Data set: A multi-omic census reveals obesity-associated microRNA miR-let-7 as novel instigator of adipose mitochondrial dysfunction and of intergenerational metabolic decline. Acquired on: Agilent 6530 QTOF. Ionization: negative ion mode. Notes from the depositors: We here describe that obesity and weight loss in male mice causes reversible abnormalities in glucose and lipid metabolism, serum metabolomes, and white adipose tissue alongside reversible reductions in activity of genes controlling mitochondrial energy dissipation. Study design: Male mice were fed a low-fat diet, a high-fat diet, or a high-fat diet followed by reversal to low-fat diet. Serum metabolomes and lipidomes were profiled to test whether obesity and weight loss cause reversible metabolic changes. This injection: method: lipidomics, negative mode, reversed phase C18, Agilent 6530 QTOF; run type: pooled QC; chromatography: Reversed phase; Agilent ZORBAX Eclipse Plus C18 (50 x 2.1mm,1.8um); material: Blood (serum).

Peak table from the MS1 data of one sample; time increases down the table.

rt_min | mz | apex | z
3.92 | 858.521 | 1.4e3 | -
3.92 | 520.911 | 1.3e3 | -
3.93 | 253.037 | 1.3e3 | -
3.93 | 363.253 | 1.3e3 | -
3.93 | 983.011 | 1.3e3 | -
3.93 | 1428.818 | 1.3e3 | -
3.93 | 159.084 | 1.2e3 | -
3.93 | 633.037 | 1.7e3 | -
3.94 | 627.020 | 2.5e3 | -
3.94 | 738.509 | 2.5e3 | 1
3.94 | 359.298 | 2.3e3 | -
3.94 | 321.005 | 1.1e3 | -
3.95 | 335.039 | 1.2e3 | -
3.96 | 874.590 | 2.9e3 | 1
3.96 | 882.529 | 1.1e3 | -
3.97 | 297.280 | 2.6e3 | -
3.97 | 482.154 | 1.4e3 | -
3.97 | 423.152 | 1.2e3 | -
3.97 | 225.061 | 1.1e3 | -
3.98 | 337.234 | 2.0e3 | -
3.98 | 171.101 | 1.4e3 | -
3.98 | 291.201 | 1.3e3 | -
3.98 | 313.084 | 1.2e3 | -
3.98 | 791.024 | 1.1e3 | -
3.98 | 239.096 | 3.3e3 | -
3.98 | 283.040 | 1.4e3 | -
3.98 | 335.041 | 1.1e3 | -
3.99 | 901.546 | 1.7e3 | 1
3.99 | 815.551 | 1.4e3 | -
3.99 | 155.001 | 1.3e3 | -
3.99 | 423.144 | 1.2e3 | -
4.00 | 195.087 | 1.2e3 | -
4.00 | 382.014 | 1.1e3 | -
4.01 | 217.126 | 1.8e3 | -
4.02 | 209.008 | 1.3e3 | -
4.03 | 655.423 | 2.1e3 | -
4.03 | 763.555 | 1.6e3 | -
4.03 | 703.006 | 1.3e3 | -
4.03 | 626.485 | 1.9e3 | 1
4.03 | 761.557 | 1.8e3 | -
4.05 | 101.938 | 1.8e3 | -
4.05 | 138.024 | 1.5e3 | -
4.06 | 666.474 | 3.0e3 | 1
4.06 | 740.523 | 2.2e3 | 1
4.06 | 719.490 | 1.3e3 | 1
4.06 | 423.153 | 1.2e3 | -
4.06 | 1079.522 | 1.2e3 | 1
4.07 | 1081.697 | 2.3e3 | 1
4.07 | 151.003 | 2.1e3 | -
4.07 | 997.522 | 1.7e3 | 1
4.07 | 253.036 | 1.3e3 | -
4.07 | 340.131 | 1.5e3 | -
4.08 | 789.528 | 1.1e3 | -
4.09 | 59.080 | 3.1e3 | -
4.09 | 745.506 | 1.8e3 | 1
4.10 | 423.331 | 2.8e3 | 1
4.10 | 335.299 | 2.3e3 | -
4.10 | 179.061 | 1.7e3 | -
4.10 | 363.257 | 1.3e3 | -
4.10 | 687.517 | 1.2e3 | -
4.10 | 139.010 | 1.1e3 | -
4.11 | 225.009 | 2.2e3 | -
4.11 | 686.523 | 2.2e3 | -
4.11 | 422.143 | 1.9e3 | -
4.11 | 423.148 | 1.4e3 | -
4.11 | 919.617 | 1.3e3 | 1
4.11 | 146.977 | 1.1e3 | -
4.11 | 666.991 | 1.1e3 | -
4.11 | 1038.502 | 1.1e3 | -
4.12 | 1103.527 | 2.7e3 | 1
4.12 | 1225.741 | 2.1e3 | 1
4.12 | 1015.508 | 1.5e3 | 1
4.12 | 963.522 | 1.4e3 | 1
4.12 | 431.171 | 1.1e3 | -
4.12 | 455.110 | 1.1e3 | -
4.12 | 972.589 | 1.1e3 | 1
4.12 | 305.219 | 2.1e3 | -
4.12 | 277.188 | 2.0e3 | -
4.12 | 1119.493 | 1.8e3 | 1
4.12 | 788.526 | 1.6e3 | -
4.12 | 227.206 | 1.6e3 | -
4.12 | 942.530 | 1.2e3 | -
4.13 | 918.612 | 2.3e3 | -
4.13 | 1037.492 | 2.0e3 | -
4.13 | 1079.682 | 1.5e3 | 1
4.14 | 397.335 | 1.8e3 | -
4.14 | 1185.529 | 1.4e3 | 1
4.15 | 269.093 | 1.2e3 | -
4.16 | 684.487 | 1.9e3 | -
4.16 | 718.547 | 1.5e3 | -
4.16 | 490.287 | 1.1e3 | -
4.17 | 685.523 | 1.5e3 | -
4.17 | 819.524 | 1.5e3 | 1
4.17 | 475.214 | 1.4e3 | -
4.17 | 319.234 | 1.1e3 | -
4.17 | 101.006 | 2.6e3 | -
4.18 | 181.076 | 2.2e3 | -
4.18 | 225.010 | 2.2e3 | -
4.19 | 1005.580 | 1.5e3 | -
4.19 | 917.551 | 1.3e3 | -
4.19 | 195.089 | 1.3e3 | -
4.19 | 323.298 | 1.2e3 | -
4.20 | 462.371 | 1.6e3 | -
4.20 | 762.566 | 1.1e3 | -
4.21 | 941.538 | 2.8e3 | -
4.22 | 923.585 | 3.2e3 | 1
4.22 | 461.366 | 2.5e3 | -
4.22 | 423.149 | 1.7e3 | -
4.22 | 359.000 | 1.7e3 | -
4.23 | 283.038 | 1.4e3 | -
4.23 | 219.014 | 1.3e3 | -
4.24 | 890.628 | 1.3e3 | -
4.24 | 520.911 | 1.2e3 | -
4.25 | 942.542 | 1.6e3 | -
4.25 | 1063.506 | 1.2e3 | 1
4.26 | 907.535 | 2.9e3 | 1
4.26 | 1047.546 | 2.1e3 | 1
4.26 | 1129.540 | 1.8e3 | 1
4.26 | 155.004 | 1.5e3 | -
4.26 | 1145.514 | 1.3e3 | 1
4.26 | 827.513 | 1.3e3 | 1
4.26 | 795.520 | 1.1e3 | 1
4.26 | 467.309 | 1.1e3 | -
4.27 | 300.014 | 1.3e3 | -
4.27 | 829.567 | 2.1e3 | -
4.28 | 421.161 | 2.6e3 | -
4.28 | 779.590 | 1.8e3 | 1
4.28 | 431.175 | 1.2e3 | -
4.28 | 770.509 | 1.1e3 | -
4.29 | 422.141 | 2.4e3 | -
4.29 | 171.102 | 1.5e3 | -
4.29 | 911.573 | 1.3e3 | 1
4.29 | 712.536 | 1.3e3 | 1
4.30 | 197.054 | 1.9e3 | -
4.30 | 337.235 | 1.7e3 | -
4.30 | 158.942 | 1.4e3 | -
4.30 | 830.566 | 1.2e3 | -
4.30 | 613.486 | 1.2e3 | -
4.30 | 325.187 | 1.1e3 | -
4.31 | 466.314 | 2.2e3 | -
4.31 | 769.505 | 2.2e3 | -
4.31 | 495.369 | 1.6e3 | -
4.31 | 306.030 | 2.1e3 | -
4.31 | 283.041 | 1.7e3 | -
4.32 | 777.577 | 3.0e3 | 1
4.32 | 628.500 | 2.3e3 | 1
4.32 | 155.010 | 1.4e3 | -
4.32 | 878.618 | 1.3e3 | 1
4.32 | 375.181 | 1.2e3 | -
4.33 | 847.538 | 2.6e3 | 1
4.33 | 441.259 | 1.4e3 | -
4.34 | 335.039 | 1.5e3 | -
4.35 | 130.948 | 1.8e3 | -
4.35 | 621.004 | 1.3e3 | -
4.35 | 403.125 | 1.2e3 | -
4.35 | 203.034 | 1.1e3 | -
4.35 | 297.244 | 1.1e3 | -
4.36 | 917.540 | 1.9e3 | 1
4.37 | 709.020 | 1.7e3 | -
4.37 | 953.540 | 1.4e3 | 1
4.37 | 455.016 | 1.2e3 | -
4.38 | 101.006 | 2.5e3 | -
4.38 | 736.518 | 1.2e3 | 1
4.38 | 388.035 | 1.1e3 | -
4.39 | 160.979 | 1.3e3 | -
4.39 | 482.152 | 1.2e3 | -
4.40 | 742.541 | 2.1e3 | 1
4.41 | 771.526 | 2.6e3 | 1
4.41 | 300.012 | 1.4e3 | -
4.41 | 393.302 | 2.6e3 | -
4.41 | 138.024 | 1.3e3 | -
4.41 | 221.014 | 1.2e3 | -
4.42 | 224.032 | 2.0e3 | -
4.42 | 721.504 | 2.0e3 | -
4.42 | 785.579 | 1.2e3 | -
4.42 | 858.532 | 1.1e3 | -
4.43 | 225.008 | 2.5e3 | -
4.43 | 767.540 | 1.8e3 | -
4.43 | 823.597 | 1.7e3 | 1
4.43 | 158.942 | 1.6e3 | -
4.43 | 715.038 | 1.2e3 | -
4.43 | 378.103 | 1.1e3 | -
4.44 | 795.557 | 2.8e3 | 1
4.44 | 766.541 | 2.1e3 | -
4.44 | 462.369 | 1.1e3 | -
4.45 | 545.018 | 3.2e3 | -
4.45 | 233.035 | 1.7e3 | -
4.46 | 822.594 | 3.0e3 | -
4.46 | 791.547 | 1.6e3 | -
4.46 | 892.547 | 1.5e3 | 1
4.46 | 874.581 | 1.8e3 | 1
4.46 | 202.039 | 1.2e3 | -
4.48 | 551.034 | 2.5e3 | -
4.49 | 209.008 | 1.5e3 | -
4.50 | 225.013 | 2.1e3 | -
4.50 | 712.921 | 1.5e3 | 2
4.50 | 300.016 | 1.1e3 | -
4.51 | 913.584 | 2.4e3 | 1
4.51 | 870.552 | 1.9e3 | -
4.51 | 337.232 | 1.5e3 | -
4.51 | 297.089 | 1.1e3 | -
4.51 | 291.013 | 2.5e3 | -
4.51 | 897.552 | 1.5e3 | -
4.51 | 417.039 | 1.2e3 | -
4.51 | 417.325 | 1.1e3 | -
4.52 | 313.084 | 2.3e3 | -
4.52 | 869.552 | 1.1e3 | -
4.53 | 337.236 | 1.9e3 | -
4.53 | 482.153 | 1.3e3 | -
4.54 | 422.137 | 2.1e3 | -
4.54 | 373.016 | 2.0e3 | -
4.54 | 335.038 | 1.5e3 | -
4.54 | 203.037 | 1.1e3 | -
4.54 | 172.035 | 1.1e3 | -
4.55 | 197.053 | 2.0e3 | -
4.55 | 419.318 | 1.9e3 | -
4.55 | 253.035 | 1.7e3 | -
4.55 | 195.089 | 1.4e3 | -
4.55 | 285.184 | 1.4e3 | -
4.55 | 321.007 | 1.2e3 | -
4.55 | 202.035 | 1.1e3 | -
4.55 | 1084.577 | 1.1e3 | -
4.56 | 919.571 | 3.0e3 | -
4.56 | 306.032 | 2.1e3 | -
4.56 | 171.102 | 1.9e3 | -
4.56 | 1089.593 | 1.9e3 | 1
4.56 | 217.127 | 1.8e3 | -
4.56 | 475.219 | 1.4e3 | -
4.56 | 1165.576 | 1.2e3 | 1
4.56 | 819.540 | 1.2e3 | -
4.56 | 725.929 | 1.1e3 | -
4.56 | 1007.589 | 3.0e3 | 1
4.56 | 737.538 | 2.7e3 | 1
4.56 | 155.008 | 1.8e3 | -
4.56 | 340.129 | 1.7e3 | -
4.56 | 696.541 | 1.2e3 | -
4.56 | 1464.146 | 1.1e3 | 1
4.56 | 1171.596 | 1.1e3 | -
4.57 | 1001.573 | 2.0e3 | 1
4.57 | 375.183 | 1.8e3 | -
4.57 | 1083.576 | 1.5e3 | -
4.57 | 283.041 | 1.5e3 | -
4.57 | 829.541 | 1.2e3 | -
4.57 | 285.187 | 1.1e3 | -
4.58 | 89.028 | 3.1e3 | -
4.58 | 401.144 | 2.0e3 | -
4.58 | 221.015 | 1.2e3 | -
4.59 | 225.007 | 2.9e3 | -
4.59 | 860.599 | 1.8e3 | -
4.59 | 792.527 | 1.8e3 | -
4.59 | 294.183 | 1.5e3 | -
4.59 | 1025.555 | 1.4e3 | 1
4.59 | 1330.063 | 1.3e3 | 1
4.60 | 684.543 | 2.3e3 | 1
4.60 | 555.442 | 1.4e3 | -
4.60 | 700.530 | 1.1e3 | -
4.60 | 744.564 | 2.5e3 | 1
4.60 | 798.539 | 2.0e3 | 1
4.60 | 179.060 | 1.7e3 | -
4.60 | 1256.005 | 1.4e3 | 1
4.61 | 849.553 | 1.1e3 | -
4.62 | 776.586 | 1.7e3 | -
4.62 | 1588.110 | 1.6e3 | 1
4.62 | 481.392 | 1.3e3 | 1
4.62 | 774.556 | 1.2e3 | -
4.63 | 454.121 | 2.9e3 | -
4.63 | 754.546 | 1.4e3 | 1
4.64 | 970.555 | 2.4e3 | 1
4.64 | 984.528 | 1.2e3 | -
4.65 | 1065.521 | 3.4e3 | 1
4.65 | 779.562 | 1.8e3 | -
4.65 | 403.122 | 1.2e3 | -
4.65 | 792.861 | 1.2e3 | -
4.65 | 991.554 | 1.1e3 | -
4.65 | 807.597 | 1.1e3 | -
4.65 | 1025.523 | 1.1e3 | -
4.65 | 1021.525 | 2.2e3 | 1
4.65 | 455.114 | 1.3e3 | -
4.66 | 1147.525 | 2.3e3 | 1
4.66 | 876.557 | 1.3e3 | -
4.67 | 983.522 | 1.6e3 | -
4.67 | 1229.528 | 1.1e3 | 1
4.68 | 752.539 | 3.3e3 | 1
4.68 | 806.598 | 2.0e3 | -
4.68 | 1213.559 | 1.6e3 | 1
4.69 | 777.557 | 2.5e3 | 1
4.69 | 997.562 | 1.7e3 | 1
4.70 | 874.562 | 1.7e3 | -
4.70 | 718.562 | 1.5e3 | -
4.70 | 711.518 | 3.2e3 | -
4.70 | 239.097 | 3.0e3 | -
4.70 | 764.547 | 2.7e3 | 1
4.71 | 817.572 | 1.4e3 | 1
4.71 | 288.020 | 1.3e3 | -
4.72 | 269.250 | 2.4e3 | -
4.72 | 325.315 | 2.2e3 | -
4.72 | 367.360 | 1.9e3 | -
4.72 | 337.237 | 1.6e3 | -
4.72 | 269.092 | 1.4e3 | -
4.72 | 740.532 | 1.1e3 | -
4.73 | 217.126 | 1.8e3 | -
4.73 | 718.552 | 1.4e3 | -
4.74 | 978.571 | 2.0e3 | 1
4.74 | 446.380 | 1.3e3 | -
4.74 | 1060.569 | 1.1e3 | -
4.75 | 796.557 | 2.7e3 | 1
4.75 | 945.566 | 1.3e3 | -
4.75 | 732.563 | 1.2e3 | -
4.75 | 858.583 | 1.1e3 | -
4.75 | 280.237 | 1.1e3 | -
4.75 | 423.144 | 1.9e3 | -
4.75 | 712.529 | 1.5e3 | -
4.75 | 769.549 | 1.5e3 | -
4.75 | 857.568 | 1.3e3 | -
4.75 | 837.556 | 1.3e3 | -
4.75 | 195.994 | 1.3e3 | -
4.76 | 659.513 | 2.4e3 | 1
4.76 | 873.553 | 2.1e3 | -
4.76 | 746.577 | 1.9e3 | -
4.76 | 856.576 | 1.9e3 | -
4.76 | 236.977 | 1.4e3 | -
4.76 | 417.330 | 1.3e3 | -
4.76 | 793.531 | 1.1e3 | -
4.76 | 397.338 | 1.1e3 | -
4.76 | 841.555 | 1.1e3 | -
4.76 | 834.576 | 1.1e3 | -
4.77 | 105.021 | 2.2e3 | -
4.77 | 292.205 | 2.0e3 | -
4.77 | 101.937 | 1.8e3 | -
4.77 | 791.535 | 1.6e3 | -
4.77 | 377.101 | 1.6e3 | -
4.77 | 104.037 | 1.4e3 | -
4.77 | 157.085 | 1.3e3 | -
4.77 | 160.979 | 1.3e3 | -
4.77 | 747.564 | 1.3e3 | -
4.77 | 253.147 | 1.2e3 | -
4.77 | 1478.870 | 1.2e3 | 1
4.77 | 361.239 | 1.2e3 | -
4.77 | 615.355 | 1.1e3 | -
4.78 | 224.034 | 3.1e3 | -
4.78 | 499.175 | 2.8e3 | -
4.78 | 359.192 | 2.5e3 | -
4.78 | 135.034 | 2.4e3 | -
4.78 | 483.143 | 2.3e3 | -
4.78 | 335.222 | 2.1e3 | -
4.78 | 655.527 | 1.7e3 | -
4.78 | 817.562 | 1.6e3 | -
4.78 | 242.070 | 1.6e3 | -
4.78 | 363.145 | 1.5e3 | -
4.78 | 280.108 | 1.5e3 | -
4.78 | 762.574 | 1.4e3 | -
4.78 | 583.386 | 1.4e3 | -
4.79 | 421.159 | 3.3e3 | -
4.79 | 503.375 | 3.0e3 | -
4.79 | 172.035 | 2.9e3 | -
4.79 | 441.256 | 2.6e3 | -
4.79 | 363.254 | 2.6e3 | -
4.79 | 365.037 | 2.5e3 | -
4.79 | 130.948 | 2.4e3 | -
4.79 | 139.010 | 2.4e3 | -
4.79 | 118.973 | 2.3e3 | -
4.79 | 381.235 | 2.3e3 | -
4.79 | 401.234 | 2.0e3 | -
4.79 | 485.281 | 2.0e3 | -
4.79 | 128.038 | 2.0e3 | -
4.79 | 297.154 | 2.0e3 | -
4.79 | 215.039 | 1.9e3 | -
4.79 | 161.051 | 1.9e3 | -
4.79 | 377.098 | 1.9e3 | -
4.79 | 376.178 | 1.9e3 | -
4.79 | 202.074 | 1.8e3 | -
4.79 | 365.271 | 1.8e3 | -
4.79 | 212.101 | 1.8e3 | -
4.79 | 359.007 | 1.7e3 | -
4.79 | 221.007 | 1.6e3 | -
4.79 | 146.983 | 1.5e3 | -
4.79 | 185.047 | 1.5e3 | -
4.79 | 875.563 | 1.4e3 | -
4.79 | 134.051 | 1.4e3 | -
4.79 | 545.411 | 1.3e3 | -
4.79 | 285.010 | 1.3e3 | -
4.79 | 156.032 | 1.3e3 | -
4.79 | 435.185 | 1.3e3 | -
4.79 | 425.261 | 1.3e3 | -
4.79 | 200.059 | 1.2e3 | -
4.79 | 226.003 | 1.2e3 | -
4.79 | 391.191 | 1.2e3 | -
4.79 | 386.138 | 1.2e3 | -
4.79 | 115.036 | 1.2e3 | -
4.79 | 776.567 | 1.2e3 | -
4.79 | 573.387 | 1.1e3 | -
4.79 | 709.023 | 1.1e3 | 2
4.79 | 749.536 | 1.1e3 | -
4.80 | 449.153 | 3.3e3 | -
4.80 | 374.997 | 3.2e3 | -
4.80 | 387.222 | 3.0e3 | -
4.80 | 445.367 | 2.9e3 | -
4.80 | 373.206 | 2.9e3 | -
4.80 | 347.153 | 2.8e3 | -
4.80 | 335.039 | 2.8e3 | -
